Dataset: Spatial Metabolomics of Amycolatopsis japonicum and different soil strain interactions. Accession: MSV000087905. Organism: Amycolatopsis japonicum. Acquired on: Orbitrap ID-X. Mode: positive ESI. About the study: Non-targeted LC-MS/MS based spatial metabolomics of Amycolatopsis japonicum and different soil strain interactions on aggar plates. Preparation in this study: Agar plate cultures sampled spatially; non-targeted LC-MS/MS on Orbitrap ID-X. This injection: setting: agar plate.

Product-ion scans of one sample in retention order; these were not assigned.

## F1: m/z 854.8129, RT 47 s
	106.9504/12
	122.9242/96
	124.9223/21
	158.9638/12
	174.9380/40
	190.9105/11
	192.9105/11
	219.0146/21
	226.9518/55
	234.9888/47
	242.9253/100
	245.9537/11
	258.8990/11
	260.8997/14
	274.8733/15
	276.8719/10
	313.9425/15
	362.9269/18
	378.9016/38
	446.8891/31
	533.0638/38
	535.0634/18
	549.0361/46
	551.0344/46
	567.0068/23
	617.0269/19
	619.0184/15
	634.9965/13

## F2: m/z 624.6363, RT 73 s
	155.0311/4
	287.0738/45
	305.0848/4
	419.1161/100
	437.1266/14
	493.1153/2

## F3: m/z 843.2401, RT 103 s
	162.0766/6
	181.0200/7
	197.9052/6
	259.1119/8
	293.0990/44
	376.1366/26
	404.1310/43
	434.3715/7
	502.1070/38
	537.3745/7
	565.2001/100

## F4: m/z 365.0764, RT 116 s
	63.0037/4
	70.0649/6
	140.9054/5
	177.0080/7
	199.0288/16
	215.0241/13
	229.0397/10
	243.0199/10
	247.0503/100
	273.0298/9
	291.0417/9
	305.0563/11
	351.7169/5

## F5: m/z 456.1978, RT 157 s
	72.0806/4
	97.0757/9
	166.9829/3
	184.0966/54
	209.0935/3
	227.0770/5
	227.1027/100
	230.1024/35
	339.1189/33
	456.1984/20

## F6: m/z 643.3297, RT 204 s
	144.0156/5
	171.1130/13
	181.0965/5
	199.1071/14
	229.1550/100
	314.1326/6
	409.2483/8
	415.1873/8
	427.2559/9

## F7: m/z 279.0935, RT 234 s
	86.0965/4
	120.0814/100
	149.0240/5
	201.0479/3
	219.0586/21
	279.0958/18

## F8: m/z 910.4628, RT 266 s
	100.9954/7
	128.8895/8
	139.0885/7
	190.0280/9
	229.1560/17
	521.8853/11
	530.2397/11
	569.2341/12
	910.4624/100

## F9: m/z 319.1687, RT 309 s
	78.0374/8
	81.0702/12
	88.0218/5
	98.0605/16
	99.0809/2
	116.0537/4
	134.0278/6
	136.0620/3
	142.1236/75
	144.0664/100
	158.0266/4
	159.0849/3
	176.1117/23
	203.0848/2
	221.0966/4
	231.9443/2

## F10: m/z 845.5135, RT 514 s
	101.0704/38
	166.0857/15
	182.1284/14
	183.1124/36
	198.1846/19
	200.1387/27
	210.1228/11
	211.1070/17
	226.1798/56
	228.1339/38
	245.1606/6
	265.1534/5
	327.2027/10
	338.1817/19
	339.1666/17
	354.2382/100
	356.1920/31
	375.2028/12
	393.2122/14
	438.2363/7
	453.3068/53
	455.2604/6
	470.3354/5
	492.2793/11
	581.3672/15
	602.3365/7
	620.3428/10
	680.4315/16

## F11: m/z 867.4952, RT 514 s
	91.0327/4
	103.8494/5
	187.1004/7
	198.1601/9
	574.5470/10
	613.7421/9
	621.3604/15
	653.9010/9
	674.4206/10
	720.4258/14
	867.5066/100

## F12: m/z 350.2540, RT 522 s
	87.0863/5
	105.0727/44
	107.0524/8
	109.0313/18
	115.0938/12
	133.1042/100
	135.0833/19
	143.0885/42
	171.1201/69
	338.1518/5

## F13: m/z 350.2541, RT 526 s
	70.9340/6
	87.0623/18
	91.0209/19
	105.0729/44
	109.0316/21
	115.0937/82
	117.0731/7
	133.1044/100
	135.0837/23
	143.0889/63
	171.1202/100
	218.1577/9

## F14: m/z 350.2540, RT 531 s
	87.0624/8
	91.0208/6
	105.0729/44
	107.0522/7
	109.0313/12
	115.0936/18
	121.0680/4
	128.0885/5
	133.1042/100
	135.0835/18
	143.0887/49
	156.1199/8
	171.1199/65
	343.1953/4

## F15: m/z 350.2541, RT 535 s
	87.0622/18
	91.0207/12
	93.0365/5
	103.0572/4
	105.0727/46
	107.0519/7
	109.0312/19
	115.0937/77
	117.0725/5
	121.0694/5
	133.1042/100
	135.0837/17
	143.0886/59
	156.1199/4
	171.1200/88
	218.1578/5
	240.2040/4

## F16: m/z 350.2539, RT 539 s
	60.0718/3
	91.0207/8
	105.0727/38
	107.0518/4
	109.0313/16
	115.0935/14
	121.0670/5
	133.1041/100
	135.0834/17
	143.0886/48
	151.1146/4
	156.1199/9
	171.1198/64
	232.7755/3

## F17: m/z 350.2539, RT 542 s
	75.0263/3
	87.0624/4
	91.0212/6
	93.0359/3
	100.9361/2
	105.0727/38
	107.0523/6
	109.0314/20
	115.0937/16
	121.0681/3
	133.1042/100
	134.0999/3
	135.0834/19
	143.0886/40
	156.1205/6
	171.1201/67
	177.0327/3

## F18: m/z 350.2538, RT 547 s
	67.9722/3
	87.0621/21
	91.0205/16
	103.0571/4
	105.0726/47
	107.0522/8
	109.0312/22
	115.0572/4
	115.0934/86
	117.0726/7
	125.9156/3
	127.1263/3
	130.0822/3
	133.1041/99
	135.0833/21
	143.0885/57
	144.1213/4
	156.1196/7
	171.1200/100
	218.1576/6

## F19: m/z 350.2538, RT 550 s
	75.0259/4
	77.0416/3
	80.8725/3
	87.0620/23
	91.0205/16
	92.0368/3
	103.0573/4
	104.1261/3
	105.0726/41
	107.0517/6
	109.0312/13
	115.0934/80
	117.0729/6
	133.1040/85
	134.0998/3
	135.0834/18
	136.8837/3
	143.0884/60
	156.1199/10
	171.1199/100
	218.1567/5

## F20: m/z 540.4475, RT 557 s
	89.0600/100
	90.9032/3
	133.0867/58
	177.1134/13
	239.1482/6
	283.1764/4
	327.2039/57
	327.2406/5

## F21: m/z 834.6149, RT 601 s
	89.0599/100
	89.9607/6
	93.1004/7
	94.9895/6
	133.0866/89
	151.9950/10
	177.1132/25
	377.7203/14
	481.8123/14
	635.3879/42

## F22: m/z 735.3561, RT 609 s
	89.0605/6
	95.0868/4
	98.9854/72
	109.0298/12
	155.0116/4
	163.0615/6
	173.0235/40
	261.0409/47
	335.0791/100
	352.2121/3
	383.2802/6
	438.2162/3

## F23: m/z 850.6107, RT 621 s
	89.0600/100
	117.0915/8
	131.0706/7
	133.0867/92
	141.0046/5
	145.0364/4
	153.9395/5
	155.0894/5
	177.1134/21
	374.6568/7
	375.3429/7
	388.0658/7
	503.0513/7
	664.1481/7
	679.4169/27
	701.2447/8
	819.8139/8
	850.6161/20

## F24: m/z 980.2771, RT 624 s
	102.0427/5
	115.9097/6
	116.0667/5
	149.0449/55
	164.8928/9
	167.0551/19
	205.8822/8
	219.8725/7
	221.0852/49
	225.0433/33
	239.0953/48
	271.0855/8
	281.0516/54
	285.0101/27
	299.0625/100
	341.0189/31
	344.9760/23
	355.0698/68
	359.0282/82
	380.2626/9
	415.0385/33
	429.0900/54
	503.1120/25
	527.9941/9

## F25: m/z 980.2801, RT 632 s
	149.0447/54
	167.0553/25
	221.0845/58
	222.0857/18
	225.0432/45
	226.0441/10
	227.0223/18
	239.0949/48
	281.0522/46
	282.0517/12
	285.0106/18
	286.0095/10
	299.0625/100
	300.0623/41
	341.0175/23
	342.0176/12
	344.9760/18
	355.0695/61
	356.0715/38
	359.0287/61
	360.0302/31
	415.0360/22
	416.0385/15
	418.9978/12
	429.0899/39
	430.0905/29
	503.1076/15
	504.1089/18

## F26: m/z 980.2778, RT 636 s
	149.0448/61
	167.0556/19
	221.0848/49
	222.0862/15
	225.0431/41
	226.0435/14
	227.0225/15
	239.0954/48
	281.0518/49
	282.0522/19
	285.0103/22
	295.1029/9
	299.0625/100
	300.0629/34
	341.0180/18
	342.0186/15
	344.9756/11
	355.0699/77
	356.0706/41
	359.0289/60
	360.0290/32
	415.0388/20
	416.0399/15
	418.9949/9
	429.0900/34
	430.0901/33
	503.1088/15
	504.1097/16

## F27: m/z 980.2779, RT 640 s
	149.0443/55
	167.0550/19
	221.0842/54
	222.0848/15
	225.0428/37
	226.0432/10
	227.0219/11
	239.0944/39
	240.0949/13
	281.0510/50
	282.0523/19
	285.0097/26
	299.0619/100
	300.0630/41
	341.0180/30
	342.0186/13
	344.9758/19
	355.0695/66
	356.0697/37
	359.0280/63
	360.0284/36
	415.0363/21
	416.0382/14
	418.9960/10
	429.0886/44
	430.0887/33
	503.1076/14
	504.1086/18

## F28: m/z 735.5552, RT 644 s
	87.0451/9
	88.0478/2
	89.0608/100
	90.0642/26
	91.0654/8
	131.0721/4
	133.0878/51
	134.0912/24
	135.0925/9
	177.1151/10
	178.1182/5
	179.1194/2
	221.1411/3
	506.3162/2
	548.3386/3
	549.3475/13
	550.3512/13

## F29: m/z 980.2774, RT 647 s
	149.0445/61
	167.0553/22
	221.0845/60
	222.0856/19
	225.0430/45
	226.0434/11
	227.0220/11
	239.0949/42
	240.0954/12
	281.0512/52
	282.0523/23
	285.0099/25
	295.1038/14
	299.0622/100
	300.0628/40
	341.0177/23
	342.0183/11
	344.9757/15
	355.0697/67
	356.0704/34
	359.0283/70
	360.0289/32
	415.0370/22
	416.0380/18
	429.0890/40
	430.0900/34
	503.1071/16
	504.1087/18

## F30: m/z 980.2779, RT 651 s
	149.0449/49
	167.0555/19
	209.0126/2
	221.0847/50
	225.0432/37
	227.0223/10
	239.0952/43
	268.9787/7
	281.0516/45
	283.0308/5
	285.0101/21
	295.1039/8
	299.0621/100
	303.0193/2
	324.9867/6
	341.0179/25
	342.9968/5
	344.9759/19
	355.0695/72
	359.0282/70
	369.1206/4
	400.9839/3
	415.0366/27
	418.9948/8
	429.0886/53
	475.0027/4
	489.0548/2
	503.1065/24

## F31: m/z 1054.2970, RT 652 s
	149.0449/56
	167.0552/20
	221.0848/69
	222.0857/15
	223.0825/10
	225.0435/38
	239.0955/40
	240.0965/13
	281.0527/39
	282.0535/16
	285.0109/31
	286.0108/10
	299.0627/89
	300.0633/24
	301.0607/26
	341.0197/17
	344.9772/17
	355.0705/100
	356.0711/44
	357.0685/41
	359.0291/45
	360.0288/19
	361.0266/17
	415.0385/19
	417.0362/11
	429.0896/24
	430.0903/18
	431.0883/14

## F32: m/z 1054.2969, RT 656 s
	149.0447/51
	167.0555/16
	221.0846/58
	222.0861/15
	225.0432/36
	227.0224/12
	239.0951/44
	240.0960/12
	281.0520/38
	282.0528/17
	285.0103/28
	286.0109/9
	299.0623/86
	300.0634/28
	341.0184/18
	342.0194/10
	344.9768/15
	355.0699/100
	356.0710/53
	359.0288/43
	360.0287/24
	415.0366/18
	416.0383/12
	418.9954/9
	429.0894/22
	430.0896/14
	503.1085/9
	504.1093/9

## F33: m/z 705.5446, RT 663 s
	87.0451/10
	88.0483/3
	89.0608/100
	90.0642/23
	91.0653/9
	131.0719/2
	133.0878/54
	134.0912/24
	135.0926/12
	177.1149/10
	178.1185/5
	179.1205/3
	221.1419/2
	504.3177/4
	505.3204/15
	506.3239/15

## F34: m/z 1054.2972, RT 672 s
	149.0446/45
	167.0552/18
	221.0843/58
	222.0851/16
	225.0429/34
	226.0433/9
	227.0221/11
	239.0946/40
	240.0956/11
	281.0510/36
	282.0521/12
	285.0096/26
	286.0096/9
	295.1029/10
	299.0614/77
	300.0623/29
	341.0168/14
	344.9753/14
	355.0687/100
	356.0694/51
	359.0273/43
	360.0274/18
	415.0359/17
	416.0355/12
	418.9935/9
	429.0875/25
	430.0881/18
	503.1060/9

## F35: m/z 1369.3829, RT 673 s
	149.0444/24
	167.0555/6
	221.0848/9
	223.0645/7
	225.0430/13
	239.0950/4
	268.9787/16
	281.0519/21
	282.0524/6
	285.0100/47
	286.0099/14
	299.0621/45
	300.0622/10
	303.0203/4
	341.0173/21
	342.0181/7
	344.9778/6
	355.0696/100
	356.0701/33
	359.0281/52
	360.0293/16
	371.1009/22
	372.1022/5
	415.0335/8
	429.0885/26
	430.0892/11
	445.1181/4
	1218.3529/5

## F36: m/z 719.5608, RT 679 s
	87.0451/9
	89.0607/100
	90.0641/22
	91.0654/8
	133.0878/55
	134.0912/19
	135.0927/8
	177.1149/9
	178.1176/4
	179.1183/4
	504.3203/5
	505.3207/14
	506.3233/12
	719.5699/6

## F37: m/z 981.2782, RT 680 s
	149.0445/59
	167.0551/19
	221.0845/51
	222.0851/17
	225.0428/38
	226.0435/9
	227.0227/10
	239.0948/44
	240.0954/11
	281.0513/39
	282.0517/15
	285.0101/22
	295.1035/9
	299.0621/100
	300.0626/47
	341.0182/19
	342.0187/14
	344.9763/16
	355.0698/56
	356.0704/34
	359.0285/59
	360.0283/31
	415.0371/18
	416.0372/14
	429.0889/37
	430.0898/32
	503.1084/12
	504.1086/14

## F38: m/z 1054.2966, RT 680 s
	149.0447/32
	163.1117/4
	167.0556/12
	219.1754/3
	221.0846/43
	225.0432/26
	227.0222/8
	239.0948/35
	268.9787/7
	281.0515/32
	283.0305/4
	285.0100/22
	295.1027/8
	299.0618/62
	324.9863/3
	341.0174/13
	344.9752/11
	355.0691/100
	359.0277/35
	373.0787/3
	400.9852/3
	415.0365/19
	418.9949/8
	429.0880/28
	503.1064/11
	647.2820/8
	703.3434/5
	759.4030/8

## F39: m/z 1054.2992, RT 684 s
	149.0449/50
	167.0556/17
	221.0845/56
	222.0852/16
	225.0431/34
	227.0224/10
	239.0949/44
	240.0962/12
	268.9788/10
	281.0515/43
	282.0519/16
	285.0099/31
	286.0098/11
	295.1034/10
	299.0619/86
	300.0620/31
	341.0173/18
	344.9758/18
	355.0690/100
	356.0699/53
	359.0279/47
	360.0282/22
	415.0359/17
	416.0360/13
	418.9952/10
	429.0880/27
	430.0890/21
	504.1062/9

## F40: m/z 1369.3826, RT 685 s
	149.0448/21
	221.0853/14
	223.0639/7
	225.0434/14
	239.0948/7
	268.9787/16
	281.0534/18
	285.0104/57
	286.0108/12
	287.0076/9
	299.0625/49
	300.0635/12
	301.0587/7
	324.9866/7
	341.0183/23
	342.0171/9
	344.9777/9
	355.0701/100
	356.0709/29
	357.0691/29
	359.0290/56
	360.0287/20
	361.0269/14
	371.1024/19
	372.1040/11
	373.0951/7
	429.0898/35
	430.0876/12

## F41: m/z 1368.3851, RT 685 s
	149.0446/23
	167.0547/9
	221.0853/6
	223.0628/7
	225.0434/16
	227.1642/4
	239.0949/6
	268.9789/16
	281.0524/20
	285.0102/52
	297.0864/7
	299.0625/47
	303.0220/6
	313.0253/5
	324.9887/9
	341.0176/20
	350.7205/5
	355.0700/100
	359.0287/66
	369.1805/5
	371.1013/28
	373.0782/6
	429.0893/45
	445.1190/8
	786.2202/6
	920.0189/7

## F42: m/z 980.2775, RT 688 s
	149.0447/47
	167.0553/16
	221.0844/52
	225.0429/36
	227.0221/10
	239.0948/39
	268.9781/8
	281.0512/48
	283.0307/5
	285.0097/22
	295.1035/10
	299.0618/100
	324.9868/6
	326.9664/3
	341.0173/27
	342.9964/5
	344.9757/20
	355.0692/72
	359.0277/69
	369.1211/4
	373.0797/3
	400.9848/4
	415.0363/24
	418.9946/8
	429.0880/53
	475.0031/3
	503.1067/23

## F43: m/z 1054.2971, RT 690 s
	149.0447/68
	167.0555/22
	221.0845/75
	222.0853/29
	223.0825/17
	225.0430/43
	239.0949/60
	240.0957/19
	281.0515/44
	282.0524/23
	283.0490/17
	285.0100/31
	299.0621/85
	300.0627/47
	301.0600/41
	341.0182/16
	344.9769/15
	355.0695/100
	356.0702/68
	357.0677/64
	358.0677/24
	359.0282/41
	360.0285/32
	361.0264/19
	416.0367/15
	429.0886/22
	430.0886/22
	431.0876/20

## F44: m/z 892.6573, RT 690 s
	111.8483/3
	117.0915/5
	123.1254/3
	131.0710/7
	132.0291/3
	133.0867/100
	175.0976/7
	177.1134/28
	221.1382/9
	303.1584/5
	679.4163/36
	734.7864/4
	892.6638/19

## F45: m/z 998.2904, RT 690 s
	149.0445/15
	167.0549/5
	221.0847/6
	223.0638/10
	225.0431/10
	227.0216/4
	239.0953/5
	268.9779/13
	281.0515/20
	283.0269/3
	285.0100/37
	299.0621/41
	303.0211/3
	324.9863/3
	341.0183/20
	342.9977/3
	344.9763/3
	355.0696/100
	359.0283/54
	371.1010/29
	373.0802/5
	415.0373/5
	429.0891/29
	445.1195/8
	503.1078/4

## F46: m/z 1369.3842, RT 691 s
	149.0445/28
	167.0549/9
	221.0844/14
	223.0634/10
	225.0430/19
	239.0947/8
	268.9779/14
	281.0512/21
	285.0097/54
	286.0108/14
	287.0068/7
	299.0616/45
	300.0624/13
	301.0607/8
	341.0179/19
	342.0187/9
	344.9780/7
	355.0692/100
	356.0701/36
	357.0667/24
	359.0277/55
	360.0292/18
	361.0256/13
	371.1008/18
	372.1004/9
	429.0881/29
	430.0888/15
	431.0877/12

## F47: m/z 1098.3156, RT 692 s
	120.0599/6
	149.8174/8
	172.9884/9
	321.0841/8
	345.8378/9
	367.3353/9
	559.5220/50
	560.5249/100
	561.5277/47
	703.9767/9

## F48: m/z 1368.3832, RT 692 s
	149.0442/22
	167.0546/7
	221.0843/11
	223.0637/5
	225.0425/15
	227.0214/4
	239.0941/6
	268.9774/12
	281.0505/22
	283.0286/6
	285.0094/47
	299.0613/45
	324.9861/6
	341.0168/19
	342.9945/3
	344.9763/8
	355.0688/100
	359.0274/62
	371.0997/21
	373.0832/4
	415.0356/7
	418.9923/3
	429.0876/30
	445.1185/11
	503.1029/4
	518.1951/3
	1039.2523/2
	1334.1591/3

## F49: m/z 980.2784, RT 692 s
	149.0445/47
	167.0551/16
	221.0842/54
	225.0428/36
	227.0219/10
	239.0945/40
	268.9781/7
	281.0509/48
	283.0302/5
	285.0096/24
	295.1028/10
	299.0615/100
	324.9864/6
	326.9664/2
	341.0171/25
	342.9960/5
	344.9754/20
	355.0688/73
	359.0273/68
	369.1208/5
	373.0795/3
	400.9844/4
	415.0356/26
	418.9945/9
	429.0876/55
	475.0018/3
	489.0539/3
	503.1061/24

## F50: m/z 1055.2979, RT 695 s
	149.0448/58
	167.0554/18
	221.0845/65
	222.0856/16
	225.0430/40
	227.0218/11
	239.0948/48
	240.0959/13
	281.0512/43
	282.0520/14
	285.0097/31
	299.0617/86
	300.0627/31
	301.0600/23
	341.0175/18
	344.9763/14
	355.0689/100
	356.0697/47
	357.0670/42
	359.0277/42
	360.0281/17
	361.0257/19
	415.0359/19
	416.0359/10
	417.0343/10
	429.0879/23
	430.0885/15
	431.0867/15

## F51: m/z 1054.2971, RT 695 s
	149.0445/38
	167.0552/13
	221.0842/48
	225.0428/27
	227.0219/9
	239.0945/35
	268.9777/7
	281.0510/36
	283.0304/4
	285.0095/26
	295.1031/8
	299.0616/72
	324.9851/3
	341.0168/15
	342.9958/3
	344.9754/15
	355.0688/100
	359.0273/41
	369.1199/3
	373.0791/4
	400.9840/5
	415.0355/20
	418.9941/9
	429.0878/29
	489.0540/3
	503.1059/12
